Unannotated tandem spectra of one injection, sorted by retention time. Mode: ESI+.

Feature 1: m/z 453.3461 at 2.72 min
239.0879 100
453.3419 77
435.3313 10
114.0913 7
240.0911 7
209.1637 6
227.1757 3

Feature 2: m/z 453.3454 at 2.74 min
453.3421 100
239.0872 32
114.0896 16
435.3315 12
209.1640 7
436.3366 4
113.1066 4
227.0879 3
240.0907 3
181.0485 3

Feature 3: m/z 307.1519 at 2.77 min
307.1505 100
207.0647 14
305.1290 14
254.0547 12
127.0480 11
273.1773 10
181.0488 10
292.0382 10
273.1477 9
224.0734 9

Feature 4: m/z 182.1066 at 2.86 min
163.1319 100
182.1044 31
107.0688 17
164.1347 9
154.0735 4

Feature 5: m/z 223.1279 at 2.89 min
223.1277 100
163.1323 43
203.1061 17
214.1213 15
207.0991 12
207.0623 11
164.1379 9
107.0679 8
178.0832 8
125.0281 7

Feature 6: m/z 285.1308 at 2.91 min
285.1288 100
283.1120 55
114.0906 23
137.0538 12
193.0764 12
227.1745 11
115.0948 11
274.7115 10
155.1219 9
209.1657 8

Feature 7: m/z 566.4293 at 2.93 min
566.4245 100
209.1649 21
267.1531 17
223.1269 15
114.0921 15
227.1790 12
325.1945 10
322.2466 10
563.2382 9
564.2460 8

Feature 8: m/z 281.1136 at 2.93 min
227.1268 100
245.1366 93
219.0749 56
237.0872 38
189.1098 36
125.0955 29
171.1018 29
279.1233 25
114.0898 24
265.1423 20

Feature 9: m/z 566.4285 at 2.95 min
566.4263 100
114.0892 22
226.1898 11
209.1642 10
227.1761 7
267.1557 7
210.1666 6
228.1560 6
563.2299 6
227.0551 5

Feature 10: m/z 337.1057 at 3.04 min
337.1023 100
335.1479 10
335.1863 8
154.1231 5
326.1468 5
244.1097 5
335.1192 4
127.0772 4
185.1130 4
197.1280 4

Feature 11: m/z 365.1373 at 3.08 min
365.1340 100
155.0971 6
239.0869 4
363.1447 4
123.0794 4
266.1288 4
281.0806 3
309.1609 3
107.0867 3
313.1133 3

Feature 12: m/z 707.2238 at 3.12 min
365.1338 100
181.0493 53
366.1368 38
193.0825 25
703.5028 17
161.0582 14
343.1034 12
183.0521 9
325.0898 9
351.1810 9

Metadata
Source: Homo sapiens
Instrument: maXis
Sample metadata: material: skin swab
Project: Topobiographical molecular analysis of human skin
